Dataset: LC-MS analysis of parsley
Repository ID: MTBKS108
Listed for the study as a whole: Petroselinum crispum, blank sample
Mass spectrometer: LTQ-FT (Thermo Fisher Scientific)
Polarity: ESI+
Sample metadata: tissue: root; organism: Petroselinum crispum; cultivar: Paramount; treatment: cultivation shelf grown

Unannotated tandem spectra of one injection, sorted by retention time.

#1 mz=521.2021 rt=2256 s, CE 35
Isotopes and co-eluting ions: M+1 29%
Large (over 15%): 162.896 / 297.166 / 311.343 / 359.273 / 479.352 / 486.755 / 487.484 / 489.225 / 498.566 / 505.223 / 506.222 | Small (up to 15%): 273.021 / 288.005 / 293.156 / 313.050 / 326.856 / 342.121 / 346.210 / 348.085 / 381.949 / 425.160 / 477.206

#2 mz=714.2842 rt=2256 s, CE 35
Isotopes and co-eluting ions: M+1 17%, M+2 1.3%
Large (over 15%): 211.086 / 325.040 | Small (up to 15%): 253.044 / 257.257 / 295.012 / 319.243 / 339.673 / 343.233 / 371.151 / 394.370 / 403.340 / 486.909 / 512.418 / 533.654 / 551.402 / 580.380 / 624.188 / 657.354 / 668.026 / 682.814 / 695.815 / 697.240

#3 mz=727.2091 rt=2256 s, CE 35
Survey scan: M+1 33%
Large (over 15%): 271.079 / 272.093 / 433.143 / 434.156 / 435.140 / 595.296 / 596.178 / 597.209 | Small (up to 15%): 273.125 / 566.232

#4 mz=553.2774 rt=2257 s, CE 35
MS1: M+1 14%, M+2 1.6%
Large (over 15%): 234.183 / 303.202 / 507.301 | Small (up to 15%): 177.070 / 363.328 / 489.244

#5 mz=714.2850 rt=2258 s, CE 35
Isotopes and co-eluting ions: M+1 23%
Large (over 15%): 211.052 / 325.038 | Small (up to 15%): 354.967 / 454.330 / 486.956 / 521.303 / 527.956 / 533.731 / 534.837 / 550.318 / 552.410 / 688.130 / 695.291 / 696.573

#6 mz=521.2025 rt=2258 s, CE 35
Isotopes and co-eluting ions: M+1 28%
Large (over 15%): 197.003 / 273.110 / 297.177 / 300.150 / 324.276 / 383.254 / 390.271 / 405.190 / 408.369 / 433.163 / 442.191 / 462.954 / 478.344 / 479.337 / 488.554 / 505.126 / 514.703 | Small (up to 15%): 305.021 / 312.234 / 336.827 / 339.169 / 507.522

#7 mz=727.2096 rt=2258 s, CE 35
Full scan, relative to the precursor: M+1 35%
Large (over 15%): 271.087 / 272.098 / 433.189 / 434.152 / 435.268 / 595.267 / 596.197 / 597.195 | Small (up to 15%): 273.154 / 566.201

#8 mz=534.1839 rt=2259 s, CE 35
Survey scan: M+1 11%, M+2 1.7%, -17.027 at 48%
Large (over 15%): 161.076 / 203.143 / 339.102 / 340.805 / 515.622 / 516.493 / 524.599 | Small (up to 15%): 157.048 / 159.091 / 281.174 / 319.144 / 321.197 / 323.221 / 337.104 / 367.357 / 372.343 / 405.296 / 417.815 / 431.275 / 461.291 / 480.028 / 517.195

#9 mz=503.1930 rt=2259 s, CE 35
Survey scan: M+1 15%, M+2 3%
Large (over 15%): 311.224 / 323.095 / 341.157 / 485.391 | Small (up to 15%): 153.096 / 201.239 / 291.306 / 335.367 / 361.082 / 419.297 / 445.732 / 449.163 / 455.302 / 457.234 / 494.020

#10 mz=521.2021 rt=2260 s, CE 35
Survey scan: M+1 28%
Large (over 15%): 273.074 / 314.999 / 341.199 / 473.260 / 477.329 / 485.244 / 503.254 / 512.660 | Small (up to 15%): 161.192 / 179.123 / 257.194 / 291.069 / 339.352 / 351.208 / 358.822 / 397.285 / 433.213 / 448.355 / 456.789 / 476.458 / 497.486 / 506.565

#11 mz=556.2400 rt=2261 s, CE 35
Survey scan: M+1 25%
Large (over 15%): 305.225 / 323.219 / 341.078 / 358.867 / 379.104 / 520.880 / 537.522 | Small (up to 15%): 234.075 / 306.222 / 311.219 / 329.159 / 503.203 / 538.512

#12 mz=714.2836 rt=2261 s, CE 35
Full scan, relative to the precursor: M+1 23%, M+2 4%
Large (over 15%): 211.056 / 324.968 / 486.822 | Small (up to 15%): 270.977 / 484.009 / 552.895 / 564.625 / 575.331 / 696.205

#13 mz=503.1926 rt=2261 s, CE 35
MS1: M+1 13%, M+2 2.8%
Large (over 15%): 323.317 / 341.286 / 350.334 / 459.245 / 485.332 | Small (up to 15%): 161.003 / 176.834 / 259.310 / 281.056 / 282.317 / 286.326 / 335.121 / 417.241 / 423.689 / 425.292 / 440.419 / 443.166 / 456.253 / 467.402 / 473.260

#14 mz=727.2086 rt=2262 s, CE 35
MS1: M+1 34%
Large (over 15%): 271.106 / 272.145 / 433.150 / 434.151 / 435.196 / 595.287 / 596.136 / 597.245 | Small (up to 15%): 273.175 / 566.271

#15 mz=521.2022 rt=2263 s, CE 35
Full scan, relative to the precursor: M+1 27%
Large (over 15%): 273.086 / 341.651 / 473.336 / 485.282 / 502.563 / 503.231 | Small (up to 15%): 161.024 / 231.075 / 278.963 / 301.967 / 306.300 / 311.148 / 337.101 / 339.214 / 359.367 / 368.861 / 381.190 / 383.171 / 395.234 / 476.934 / 499.285 / 512.223

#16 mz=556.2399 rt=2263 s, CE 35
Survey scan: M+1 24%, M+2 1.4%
Large (over 15%): 305.299 / 341.140 / 358.921 / 520.935 / 537.347 | Small (up to 15%): 234.249 / 306.343 / 311.139 / 323.201 / 379.117 / 394.168 / 503.130 / 538.257

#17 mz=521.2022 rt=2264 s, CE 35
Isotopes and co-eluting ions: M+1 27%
Large (over 15%): 273.248 / 332.319 / 382.292 / 393.188 / 474.522 / 486.122 / 487.149 / 504.172 | Small (up to 15%): 163.077 / 188.081 / 274.048 / 303.184 / 325.017 / 338.313 / 360.047 / 367.256 / 433.720 / 451.728 / 455.760 / 458.235 / 475.913 / 503.452

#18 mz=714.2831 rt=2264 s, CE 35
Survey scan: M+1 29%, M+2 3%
Large (over 15%): 210.997 / 325.070 | Small (up to 15%): 212.044 / 271.020 / 319.304 / 325.783 / 373.055 / 486.876 / 583.227 / 585.355 / 613.980 / 681.862 / 692.673 / 696.325 / 697.336

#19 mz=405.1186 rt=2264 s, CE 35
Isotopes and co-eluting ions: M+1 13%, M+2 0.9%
Large (over 15%): 357.173 / 369.212 / 387.096 | Small (up to 15%): 299.134 / 317.086 / 343.186 / 375.125

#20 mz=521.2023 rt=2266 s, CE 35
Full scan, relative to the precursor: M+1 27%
Large (over 15%): 273.159 / 323.224 / 345.378 / 432.419 / 503.251 | Small (up to 15%): 248.233 / 299.052 / 307.254 / 312.959 / 315.317 / 318.232 / 339.382 / 340.707 / 359.258 / 381.227 / 392.337 / 416.475 / 433.333 / 472.959 / 478.054 / 490.346 / 512.225

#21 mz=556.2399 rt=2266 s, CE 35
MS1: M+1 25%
Large (over 15%): 305.292 / 323.063 / 341.109 / 358.921 / 503.207 / 521.097 | Small (up to 15%): 234.097 / 311.217 / 379.251 / 394.109 / 520.294 / 537.370 / 538.317

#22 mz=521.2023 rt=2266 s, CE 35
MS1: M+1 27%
Large (over 15%): 150.946 / 273.147 / 274.204 / 289.299 / 322.363 / 324.369 / 342.207 / 360.311 / 383.171 / 390.218 / 423.128 / 433.312 / 453.256 / 457.296 / 474.290 / 478.283 / 486.468 / 500.164 / 504.248 / 513.657 | Small (up to 15%): 477.427 / 490.952

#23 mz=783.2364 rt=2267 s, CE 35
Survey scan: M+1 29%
Large (over 15%): 285.121 / 338.874 / 401.432 / 406.485 / 441.283 / 572.293 / 596.153 / 605.166 / 615.616 / 620.334 / 635.262 / 652.206 / 684.315 / 697.376 / 698.559 / 736.856 / 752.758 / 760.837 / 763.810 | Small (up to 15%): 430.391 / 739.215 / 769.064

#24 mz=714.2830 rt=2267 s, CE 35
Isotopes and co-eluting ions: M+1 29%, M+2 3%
Large (over 15%): 211.050 / 325.049 | Small (up to 15%): 319.102 / 326.044 / 486.858

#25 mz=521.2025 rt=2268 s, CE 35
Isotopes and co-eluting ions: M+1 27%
Large (over 15%): 163.014 / 273.292 / 342.829 / 368.316 / 390.078 / 418.183 / 474.446 / 504.310 / 506.424 / 507.187 / 512.757 | Small (up to 15%): 239.267 / 274.186 / 283.092 / 298.169 / 310.998 / 340.176 / 385.188 / 404.384 / 462.160 / 477.383 / 503.472

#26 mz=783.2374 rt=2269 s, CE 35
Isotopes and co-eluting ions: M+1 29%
Large (over 15%): 492.487 / 528.384 / 589.301 / 620.373 / 621.605 / 653.479 / 679.827 / 689.723 / 696.549 / 747.017 / 765.114 | Small (up to 15%): 285.958 / 444.825 / 535.058 / 577.258 / 603.326 / 654.457 / 665.398 / 720.516 / 738.976 / 745.243 / 751.171

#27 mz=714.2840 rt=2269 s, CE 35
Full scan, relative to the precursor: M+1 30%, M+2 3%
Large (over 15%): 211.053 / 325.015 / 486.972 | Small (up to 15%): 212.145 / 241.116 / 271.062 / 319.204 / 390.276 / 468.499 / 498.429 / 553.244 / 614.528 / 625.362 / 665.240 / 678.365 / 696.359 / 697.355

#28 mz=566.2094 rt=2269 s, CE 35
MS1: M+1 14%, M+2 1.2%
Large (over 15%): 179.083 / 210.968 / 320.898 / 547.366 / 548.449 | Small (up to 15%): 271.260 / 338.843 / 355.170 / 530.194 / 534.480 / 546.189

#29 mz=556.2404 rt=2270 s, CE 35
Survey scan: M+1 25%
Large (over 15%): 336.931 / 341.080 / 342.134 / 358.951 / 503.081 / 520.321 / 521.009 / 521.953 / 538.346 / 539.258 | Small (up to 15%): 277.101 / 290.171 / 305.056 / 311.090 / 323.176 / 324.135 / 329.142 / 335.082 / 377.458 / 378.982 / 395.159 / 397.031

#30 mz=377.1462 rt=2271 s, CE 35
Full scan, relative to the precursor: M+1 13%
Large (over 15%): 243.100 / 359.210

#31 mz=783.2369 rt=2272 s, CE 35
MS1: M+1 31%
Large (over 15%): 350.333 / 354.328 / 446.535 / 449.288 / 506.840 / 567.449 / 569.804 / 602.245 / 606.941 / 608.962 / 616.761 / 617.586 / 620.305 / 621.231 / 650.379 / 651.364 / 700.045 / 725.578 / 754.336 / 762.897 / 765.432 | Small (up to 15%): 728.169

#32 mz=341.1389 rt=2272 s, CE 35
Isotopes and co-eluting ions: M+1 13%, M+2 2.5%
Large (over 15%): 137.004 / 291.134 / 311.198 / 323.231 | Small (up to 15%): 161.089 / 175.073 / 187.096 / 189.103 / 217.060 / 271.193 / 313.142

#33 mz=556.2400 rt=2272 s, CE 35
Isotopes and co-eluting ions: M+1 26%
Large (over 15%): 277.046 / 306.261 / 323.153 / 336.932 / 341.147 / 342.190 / 358.871 / 359.986 / 396.886 / 503.330 / 520.268 / 521.106 / 522.042 / 538.478 / 539.375 | Small (up to 15%): 290.061 / 309.195 / 317.080 / 379.122 / 395.123 / 496.707 / 504.311

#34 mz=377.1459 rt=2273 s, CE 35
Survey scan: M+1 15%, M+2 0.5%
Large (over 15%): 243.056 / 359.296

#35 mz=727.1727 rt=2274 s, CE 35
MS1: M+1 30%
Large (over 15%): 317.118 / 479.082 / 565.069 | Small (up to 15%): 271.083 / 359.204 / 433.239 / 547.157 / 595.090

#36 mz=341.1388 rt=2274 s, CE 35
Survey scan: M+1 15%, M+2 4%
Large (over 15%): 136.992 / 291.176 / 311.224 / 323.147 | Small (up to 15%): 187.092 / 189.095 / 217.121 / 271.198

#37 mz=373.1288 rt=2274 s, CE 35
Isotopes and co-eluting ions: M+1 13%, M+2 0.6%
Large (over 15%): 218.999 / 343.120 / 355.141 | Small (up to 15%): 210.267 / 313.174 / 325.302 / 329.343 / 364.142

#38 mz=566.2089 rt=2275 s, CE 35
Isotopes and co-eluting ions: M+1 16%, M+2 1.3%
Large (over 15%): 211.084 | Small (up to 15%): 179.029 / 321.054 / 337.115 / 354.933 / 534.356 / 547.220 / 548.126

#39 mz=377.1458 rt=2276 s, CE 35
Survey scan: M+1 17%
Large (over 15%): 243.063 / 359.193

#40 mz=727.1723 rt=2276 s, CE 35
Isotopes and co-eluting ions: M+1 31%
Large (over 15%): 317.114 / 479.135 / 565.057 | Small (up to 15%): 359.264 / 433.229 / 547.258 / 595.201

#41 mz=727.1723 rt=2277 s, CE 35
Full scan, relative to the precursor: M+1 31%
Large (over 15%): 317.122 / 479.105 / 565.068 | Small (up to 15%): 318.213 / 359.151 / 433.216 / 480.186 / 547.132 / 595.235

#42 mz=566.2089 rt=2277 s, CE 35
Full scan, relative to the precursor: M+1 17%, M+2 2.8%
Large (over 15%): 178.987 / 211.107 | Small (up to 15%): 277.170 / 320.898 / 355.190 / 403.185 / 534.864 / 542.990 / 545.799 / 547.208 / 548.210

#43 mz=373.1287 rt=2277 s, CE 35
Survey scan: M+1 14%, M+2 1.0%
Large (over 15%): 343.202 / 355.204 | Small (up to 15%): 210.052 / 211.174 / 299.062 / 311.185 / 313.104 / 325.140 / 327.295 / 329.199 / 364.281

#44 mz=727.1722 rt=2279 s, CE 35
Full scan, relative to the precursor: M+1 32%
Large (over 15%): 317.122 / 479.084 / 565.106 | Small (up to 15%): 318.201 / 359.162 / 433.264 / 480.219 / 547.199

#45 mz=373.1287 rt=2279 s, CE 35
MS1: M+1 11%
Large (over 15%): 311.219 / 323.133 / 343.067 / 355.227 | Small (up to 15%): 193.176 / 210.236 / 248.952 / 313.322 / 327.288 / 337.212

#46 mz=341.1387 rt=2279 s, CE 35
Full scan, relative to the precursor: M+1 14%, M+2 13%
Large (over 15%): 137.018 / 291.127 / 311.207 / 323.223 | Small (up to 15%): 161.105 / 175.055 / 187.076 / 189.095 / 217.049 / 271.204 / 309.249

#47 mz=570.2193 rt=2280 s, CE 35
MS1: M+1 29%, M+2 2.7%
Large (over 15%): 219.085 / 343.227 / 355.222 / 372.990 / 407.293 / 552.387 | Small (up to 15%): 187.088 / 249.019 / 311.370 / 341.277 / 359.111 / 371.444 / 378.196 / 459.400 / 471.210 / 479.994 / 489.330 / 504.961 / 535.048 / 545.581 / 547.492 / 551.565

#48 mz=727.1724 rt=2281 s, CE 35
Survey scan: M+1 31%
Large (over 15%): 317.131 / 479.068 / 565.058 | Small (up to 15%): 318.110 / 359.230 / 480.174 / 547.174

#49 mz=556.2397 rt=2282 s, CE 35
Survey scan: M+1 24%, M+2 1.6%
Large (over 15%): 323.141 / 341.107 / 342.185 / 358.860 / 520.879 / 522.054 / 538.452 | Small (up to 15%): 234.989 / 287.099 / 306.184 / 311.227 / 377.144 / 393.276 / 394.403 / 395.265 / 502.930 / 504.406 / 513.234 / 520.156 / 539.390

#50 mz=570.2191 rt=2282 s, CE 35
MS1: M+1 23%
Large (over 15%): 342.946 / 355.054 / 372.946 / 407.255 / 552.228 | Small (up to 15%): 207.156 / 219.040 / 249.026 / 341.152 / 423.373 / 441.311 / 471.902 / 482.309 / 489.189 / 503.400 / 507.121 / 533.499 / 535.547 / 551.566 / 560.366

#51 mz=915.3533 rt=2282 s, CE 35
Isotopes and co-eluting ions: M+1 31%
Large (over 15%): 352.863 / 360.323 / 398.971 / 504.342 / 687.248 / 753.273 / 853.558

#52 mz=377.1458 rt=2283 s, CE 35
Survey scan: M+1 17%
Large (over 15%): 243.080 / 244.089 | Small (up to 15%): 359.202 / 360.227

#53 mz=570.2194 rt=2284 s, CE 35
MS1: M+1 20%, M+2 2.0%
Large (over 15%): 355.287 / 372.901 / 552.348 | Small (up to 15%): 161.022 / 201.043 / 219.141 / 271.173 / 323.036 / 343.127 / 345.377 / 374.033 / 378.388 / 407.207 / 477.452 / 481.945 / 483.303 / 484.238 / 509.262 / 521.017 / 525.374 / 534.749

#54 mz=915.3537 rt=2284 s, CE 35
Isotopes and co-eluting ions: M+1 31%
Large (over 15%): 665.742 / 714.861 / 752.618 / 837.193 / 896.965 / 897.762

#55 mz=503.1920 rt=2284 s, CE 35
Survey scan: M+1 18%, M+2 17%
Large (over 15%): 311.262 / 323.225 / 341.238 / 384.319 / 466.317 / 484.408 / 485.347 / 486.453 | Small (up to 15%): 160.890 / 222.225 / 291.058 / 372.833 / 379.401 / 383.246 / 385.424 / 415.298 / 417.249 / 449.291 / 455.096 / 459.490 / 467.278 / 473.201

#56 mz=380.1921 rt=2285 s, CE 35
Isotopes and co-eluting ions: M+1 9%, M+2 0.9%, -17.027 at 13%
Large (over 15%): 123.003 / 155.100 / 200.965 / 243.173 / 244.142 / 245.123 / 246.240 / 305.185 | Small (up to 15%): 165.032 / 183.005 / 215.037 / 263.180 / 299.232 / 306.258 / 351.041 / 359.651 / 361.217 / 371.276

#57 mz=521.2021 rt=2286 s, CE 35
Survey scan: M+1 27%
Large (over 15%): 273.107 / 315.237 / 341.151 / 491.311 / 503.380 | Small (up to 15%): 297.087 / 303.236 / 305.295 / 313.166 / 319.269 / 323.693 / 345.325 / 359.182 / 371.273 / 388.768 / 419.488 / 479.331 / 485.190 / 489.257

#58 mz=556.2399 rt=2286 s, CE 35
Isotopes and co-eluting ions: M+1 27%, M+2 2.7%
Large (over 15%): 305.237 / 323.191 / 341.121 / 359.008 / 503.209 / 520.765 | Small (up to 15%): 234.166 / 306.293 / 311.120 / 537.343 / 538.413

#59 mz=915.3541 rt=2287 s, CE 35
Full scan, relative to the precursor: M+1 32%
Large (over 15%): 428.997 / 461.154 / 541.915 / 591.660 / 736.336 / 751.505 / 752.207 / 753.322 / 786.471 / 841.139

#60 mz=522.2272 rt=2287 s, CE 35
Large (over 15%): 342.783 | Small (up to 15%): 180.928 / 223.132 / 274.080 / 360.203 / 504.166

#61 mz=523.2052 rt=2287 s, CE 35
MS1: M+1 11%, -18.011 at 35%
Large (over 15%): 343.350 / 344.055 / 384.106 / 451.002 / 458.521 / 479.375 / 487.505 / 505.303 | Small (up to 15%): 181.124 / 223.943 / 273.124 / 281.230 / 315.104 / 391.216 / 438.767 / 441.121 / 463.225 / 473.556 / 492.735 / 499.900 / 513.794 / 514.583

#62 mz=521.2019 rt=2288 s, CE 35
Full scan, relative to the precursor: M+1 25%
Large (over 15%): 273.154 / 345.302 / 359.228 / 389.252 / 485.224 / 503.221 | Small (up to 15%): 325.147 / 349.085 / 363.062 / 381.146 / 401.212 / 431.327 / 440.110 / 446.468 / 489.582 / 502.328

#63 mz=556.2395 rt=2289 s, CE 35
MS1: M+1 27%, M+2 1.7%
Large (over 15%): 305.303 / 323.276 / 341.091 / 358.936 / 520.396 / 521.061 / 537.399 | Small (up to 15%): 234.260 / 311.255 / 394.050 / 470.021 / 503.162 / 538.333
